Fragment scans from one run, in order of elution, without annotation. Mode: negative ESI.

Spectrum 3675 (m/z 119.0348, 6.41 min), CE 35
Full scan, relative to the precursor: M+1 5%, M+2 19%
- 59.0135,100.00

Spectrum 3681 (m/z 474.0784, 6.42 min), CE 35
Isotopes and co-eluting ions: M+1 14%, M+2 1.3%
- 78.9587,27.73
- 84.8974,2.08
- 96.9692,100.00
- 138.9796,9.73
- 156.1962,2.34
- 168.9903,6.29
- 179.1808,2.28
- 181.1191,2.48
- 194.7834,2.33
- 199.0009,8.92
- 214.0476,4.06
- 223.0024,2.87
- 259.0221,89.26
- 265.3261,2.29
- 443.0385,2.29
- 447.5422,2.53
- 448.0769,2.28

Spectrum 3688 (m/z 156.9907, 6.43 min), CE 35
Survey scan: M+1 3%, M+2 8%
- 59.0135,100.00
- 78.9587,5.64
- 96.9692,3.82

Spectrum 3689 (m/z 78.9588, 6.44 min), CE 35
- 50.5352,1.29
- 58.8994,1.07
- 62.9636,4.62
- 65.4102,1.41
- 69.1402,1.09
- 75.3653,1.16
- 75.7308,1.09
- 78.9587,100.00

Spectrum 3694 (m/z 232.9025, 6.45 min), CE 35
- 59.0133,6.21
- 78.9587,78.91
- 96.9692,100.00

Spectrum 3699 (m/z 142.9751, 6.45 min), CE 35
- 59.0135,100.00
- 78.9587,28.47
- 80.9162,4.75
- 96.9693,16.61

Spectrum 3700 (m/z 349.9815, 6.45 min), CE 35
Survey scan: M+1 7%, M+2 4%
- 78.9587,43.43
- 96.9691,13.48
- 140.0113,48.93
- 152.9954,13.20
- 214.0482,100.00
- 231.8314,7.14
- 302.3420,5.98

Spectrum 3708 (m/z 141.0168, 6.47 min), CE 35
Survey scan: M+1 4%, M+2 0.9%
- 59.0135,100.00

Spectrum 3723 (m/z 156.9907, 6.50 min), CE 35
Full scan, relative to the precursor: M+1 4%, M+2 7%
- 59.0135,100.00
- 78.9587,2.05

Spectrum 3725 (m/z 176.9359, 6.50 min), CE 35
- 59.0134,12.92
- 78.9587,100.00
- 127.1095,7.79
- 158.9244,7.60

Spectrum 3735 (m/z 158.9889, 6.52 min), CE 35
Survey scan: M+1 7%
- 59.0135,100.00
- 60.0168,2.03
- 61.0176,4.83

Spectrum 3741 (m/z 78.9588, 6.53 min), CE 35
- 62.9637,3.05
- 67.9632,2.22
- 78.9587,100.00

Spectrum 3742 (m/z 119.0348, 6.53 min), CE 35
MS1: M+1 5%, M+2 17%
- 59.0135,100.00

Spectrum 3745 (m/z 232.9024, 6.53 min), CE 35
- 59.0133,8.04
- 78.9587,77.83
- 96.9692,100.00
- 104.9108,2.35
- 147.1572,2.20
- 151.9625,2.18
- 155.1341,2.08
- 220.0864,2.09

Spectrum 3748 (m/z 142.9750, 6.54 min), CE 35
- 59.0135,100.00
- 60.0167,2.22
- 78.9587,9.70
- 80.9163,2.09
- 96.9690,5.41

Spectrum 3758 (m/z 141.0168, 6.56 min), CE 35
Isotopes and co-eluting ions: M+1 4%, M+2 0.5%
- 59.0135,100.00

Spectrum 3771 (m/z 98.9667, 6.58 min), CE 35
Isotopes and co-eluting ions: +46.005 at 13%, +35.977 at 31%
- 59.0134,25.24
- 60.9928,100.00
- 78.9586,24.30
- 80.9627,45.09

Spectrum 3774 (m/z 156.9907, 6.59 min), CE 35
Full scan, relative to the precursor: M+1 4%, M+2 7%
- 59.0135,100.00

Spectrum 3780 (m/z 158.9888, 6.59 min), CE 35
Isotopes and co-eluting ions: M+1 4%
- 59.0135,100.00
- 60.0168,2.74
- 61.0176,4.99

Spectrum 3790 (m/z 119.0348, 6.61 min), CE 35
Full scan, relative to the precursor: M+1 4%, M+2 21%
- 59.0135,100.00

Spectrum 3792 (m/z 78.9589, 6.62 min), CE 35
- 59.9519,5.09
- 62.5904,3.76
- 62.9635,4.84
- 72.5466,3.73
- 78.9587,100.00

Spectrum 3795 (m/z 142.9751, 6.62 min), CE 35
- 59.0135,100.00
- 60.0168,2.38
- 61.0177,2.11
- 78.9585,6.54
- 80.9163,4.87
- 96.9690,6.33

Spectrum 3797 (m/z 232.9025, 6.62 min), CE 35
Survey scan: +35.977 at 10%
- 59.0133,15.61
- 78.9587,100.00
- 82.9013,4.14
- 96.9693,99.85
- 123.0748,3.90
- 161.0603,4.28

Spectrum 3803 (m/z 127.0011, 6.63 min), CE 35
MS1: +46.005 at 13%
- 51.7309,7.23
- 52.5636,7.43
- 59.0135,100.00
- 74.2132,6.54
- 77.2782,7.79
- 77.3814,6.85
- 105.9015,6.49
- 105.9765,6.90

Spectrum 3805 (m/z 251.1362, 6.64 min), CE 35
- 93.0453,77.34
- 114.8767,67.92
- 129.8385,64.21
- 149.9859,100.00
- 149.9932,91.65
- 203.2000,63.77

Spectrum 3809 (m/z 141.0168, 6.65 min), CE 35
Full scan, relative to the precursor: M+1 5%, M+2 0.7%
- 59.0135,100.00

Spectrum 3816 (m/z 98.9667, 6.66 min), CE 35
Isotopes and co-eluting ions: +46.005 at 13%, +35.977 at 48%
- 59.0135,31.35
- 59.8959,12.41
- 60.9927,100.00
- 80.9628,22.92
- 81.9675,14.03

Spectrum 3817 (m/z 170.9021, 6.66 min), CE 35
- 77.0515,3.03
- 78.9587,100.00
- 96.9693,34.01
- 145.1203,3.67

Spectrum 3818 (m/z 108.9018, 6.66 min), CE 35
- 50.2436,98.29
- 55.5337,97.85
- 70.5849,100.00
- 71.5926,96.44

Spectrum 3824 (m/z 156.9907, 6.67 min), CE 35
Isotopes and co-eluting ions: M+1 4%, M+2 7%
- 59.0135,100.00

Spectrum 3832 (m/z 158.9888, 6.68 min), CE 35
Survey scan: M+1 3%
- 59.0135,100.00
- 60.0168,2.61
- 61.0176,5.21

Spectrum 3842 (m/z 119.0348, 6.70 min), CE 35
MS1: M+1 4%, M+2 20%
- 59.0135,100.00

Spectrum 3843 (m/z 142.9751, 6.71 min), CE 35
- 59.0135,100.00
- 60.0167,3.09
- 78.9585,4.71
- 80.9163,3.45
- 96.9692,2.31

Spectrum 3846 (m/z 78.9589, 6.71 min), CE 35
- 55.6936,6.03
- 58.0074,7.15
- 58.4650,5.99
- 65.6371,5.47
- 66.4392,5.86
- 78.9587,100.00

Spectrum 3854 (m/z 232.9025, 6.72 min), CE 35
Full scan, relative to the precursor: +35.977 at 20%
- 59.0134,34.13
- 62.0558,8.60
- 68.8837,9.29
- 78.9587,98.14
- 96.9692,100.00
- 192.7702,8.05

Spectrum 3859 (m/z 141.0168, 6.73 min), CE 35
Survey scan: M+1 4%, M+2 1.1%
- 59.0135,100.00

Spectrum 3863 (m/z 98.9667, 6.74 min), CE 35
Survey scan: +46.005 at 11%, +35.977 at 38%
- 52.9059,18.10
- 59.0134,28.83
- 60.9928,100.00
- 80.9627,44.34
- 85.9778,15.33

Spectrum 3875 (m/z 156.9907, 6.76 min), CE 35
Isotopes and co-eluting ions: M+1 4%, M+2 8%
- 59.0135,100.00

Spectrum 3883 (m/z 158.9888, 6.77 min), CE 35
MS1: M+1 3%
- 59.0135,100.00
- 60.0167,3.63
- 61.0178,5.91

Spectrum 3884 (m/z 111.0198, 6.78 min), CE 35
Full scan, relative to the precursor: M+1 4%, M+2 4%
- 53.2862,27.56
- 55.8568,28.32
- 55.8985,28.05
- 67.1118,26.95
- 68.2543,26.73
- 68.9613,28.44
- 84.6343,32.91
- 111.0194,100.00

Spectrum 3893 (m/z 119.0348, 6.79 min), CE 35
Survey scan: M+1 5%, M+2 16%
- 59.0135,100.00

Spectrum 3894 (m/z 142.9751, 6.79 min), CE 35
- 59.0135,100.00
- 61.0175,2.59
- 78.9585,2.32
- 80.9163,4.01

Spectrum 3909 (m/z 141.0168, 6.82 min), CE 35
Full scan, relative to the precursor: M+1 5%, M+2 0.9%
- 59.0135,100.00

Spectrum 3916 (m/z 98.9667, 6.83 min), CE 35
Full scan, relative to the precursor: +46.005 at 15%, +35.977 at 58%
- 59.0133,19.53
- 60.9928,100.00
- 80.9628,18.20
- 88.0117,13.01

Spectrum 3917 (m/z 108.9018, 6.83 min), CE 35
- 52.6406,80.71
- 53.3140,78.56
- 54.8106,82.32
- 60.4639,92.68
- 63.8816,87.50
- 65.0249,81.45
- 65.2422,87.26
- 72.7133,81.05
- 73.1364,80.13
- 96.3933,100.00

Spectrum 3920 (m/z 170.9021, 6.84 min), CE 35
- 78.9587,100.00
- 96.9692,42.07

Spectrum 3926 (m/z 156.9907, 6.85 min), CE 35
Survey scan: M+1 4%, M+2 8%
- 59.0135,100.00

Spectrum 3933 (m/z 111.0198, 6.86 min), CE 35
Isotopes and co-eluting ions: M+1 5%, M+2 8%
- 57.4899,19.12
- 60.4352,19.95
- 63.9429,20.62
- 67.8392,21.85
- 94.2495,18.65
- 95.6772,25.73
- 98.3081,18.14
- 111.0195,100.00

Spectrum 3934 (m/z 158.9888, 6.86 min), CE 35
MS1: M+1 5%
- 59.0135,100.00
- 60.0168,2.56
- 61.0178,5.62

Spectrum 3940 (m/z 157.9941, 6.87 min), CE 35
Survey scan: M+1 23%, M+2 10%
- 59.0135,100.00
- 60.0168,30.03

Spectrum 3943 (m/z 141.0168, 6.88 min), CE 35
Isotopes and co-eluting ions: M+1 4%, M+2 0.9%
- 59.0135,100.00

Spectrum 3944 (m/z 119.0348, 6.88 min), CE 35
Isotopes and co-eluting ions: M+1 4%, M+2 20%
- 59.0135,100.00

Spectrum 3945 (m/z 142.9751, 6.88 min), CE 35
- 59.0135,100.00
- 60.0167,2.75
- 78.9586,2.07
- 80.9164,2.83

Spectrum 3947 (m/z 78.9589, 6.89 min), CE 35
- 52.8412,9.77
- 53.1578,10.00
- 78.9587,100.00

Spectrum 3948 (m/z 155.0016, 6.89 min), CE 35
- 59.0135,100.00
- 76.9695,2.15
- 78.9586,3.58

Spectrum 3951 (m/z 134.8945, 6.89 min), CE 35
- 52.9332,19.92
- 59.0134,41.70
- 78.9584,25.22
- 92.0250,25.17
- 97.9365,18.35
- 99.9253,31.20
- 107.0359,21.24
- 134.8944,100.00

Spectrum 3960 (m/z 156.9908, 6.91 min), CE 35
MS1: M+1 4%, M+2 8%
- 59.0135,100.00

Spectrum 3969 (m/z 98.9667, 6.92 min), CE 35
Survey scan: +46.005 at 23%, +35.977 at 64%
- 59.0134,37.50
- 60.9928,100.00
- 73.9824,16.21
- 95.9665,13.44
- 97.0834,16.61

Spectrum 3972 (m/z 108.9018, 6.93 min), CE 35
- 54.0761,76.76
- 58.5918,82.52
- 78.6473,84.62
- 85.1174,100.00
- 87.8386,80.62
- 88.6331,88.43
- 107.1970,86.52

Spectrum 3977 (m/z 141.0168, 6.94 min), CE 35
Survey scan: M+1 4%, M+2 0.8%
- 59.0135,100.00

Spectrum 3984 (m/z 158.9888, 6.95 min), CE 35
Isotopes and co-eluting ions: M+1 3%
- 59.0135,100.00
- 60.0167,3.52
- 61.0177,5.25

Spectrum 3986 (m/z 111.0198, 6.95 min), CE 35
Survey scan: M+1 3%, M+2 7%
- 50.3358,30.32
- 52.5935,24.55
- 55.1808,25.78
- 58.4094,25.93
- 61.1586,27.73
- 61.4163,24.11
- 96.4473,31.45
- 100.2350,28.27
- 111.0194,100.00

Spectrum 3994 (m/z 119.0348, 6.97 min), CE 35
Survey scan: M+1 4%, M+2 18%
- 59.0135,100.00

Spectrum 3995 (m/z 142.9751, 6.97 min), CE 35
- 59.0135,100.00

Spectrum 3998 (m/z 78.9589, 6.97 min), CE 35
- 55.3266,12.87
- 78.9587,100.00

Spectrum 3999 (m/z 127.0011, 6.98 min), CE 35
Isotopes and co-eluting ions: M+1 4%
- 56.9455,6.52
- 59.0135,100.00
- 63.9735,6.59
- 66.5638,5.99
- 69.1310,6.79
- 71.2375,7.06
- 77.1708,6.68
- 104.4092,8.22
- 111.5040,6.85

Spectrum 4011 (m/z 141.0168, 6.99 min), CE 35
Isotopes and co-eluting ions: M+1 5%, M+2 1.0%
- 59.0135,100.00

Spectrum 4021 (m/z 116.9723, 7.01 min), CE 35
- 52.2845,27.69
- 59.0134,81.84
- 62.3796,31.49
- 63.1342,28.47
- 69.1278,32.18
- 73.0289,100.00
- 73.3474,31.84
- 93.5313,28.64
- 107.9926,28.10

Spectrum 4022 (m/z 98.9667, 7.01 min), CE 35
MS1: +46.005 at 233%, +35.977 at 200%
- 54.6446,51.71
- 59.0135,100.00
- 61.8359,50.39
- 89.4898,53.71

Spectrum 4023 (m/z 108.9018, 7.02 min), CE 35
- 54.5242,88.43
- 56.8193,100.00
- 57.5149,81.35
- 74.5766,78.76
- 84.1569,99.37

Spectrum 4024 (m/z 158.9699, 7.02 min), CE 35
- 59.0135,100.00
- 60.0168,3.36
- 61.0177,4.87

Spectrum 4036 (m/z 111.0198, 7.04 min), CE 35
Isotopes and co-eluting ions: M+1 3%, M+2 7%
- 53.3717,36.35
- 69.2851,29.13
- 81.0640,31.81
- 96.9937,32.71
- 111.0194,100.00

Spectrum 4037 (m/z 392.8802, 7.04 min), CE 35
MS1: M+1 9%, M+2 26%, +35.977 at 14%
- 59.0135,100.00
- 141.0163,2.04
- 156.9905,31.57

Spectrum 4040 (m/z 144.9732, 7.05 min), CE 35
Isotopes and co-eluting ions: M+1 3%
- 59.0135,100.00
- 60.0168,3.95
- 61.0175,6.74

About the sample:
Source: Vibrio cholerae
MS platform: Thermo Fusion Orbitrap
Run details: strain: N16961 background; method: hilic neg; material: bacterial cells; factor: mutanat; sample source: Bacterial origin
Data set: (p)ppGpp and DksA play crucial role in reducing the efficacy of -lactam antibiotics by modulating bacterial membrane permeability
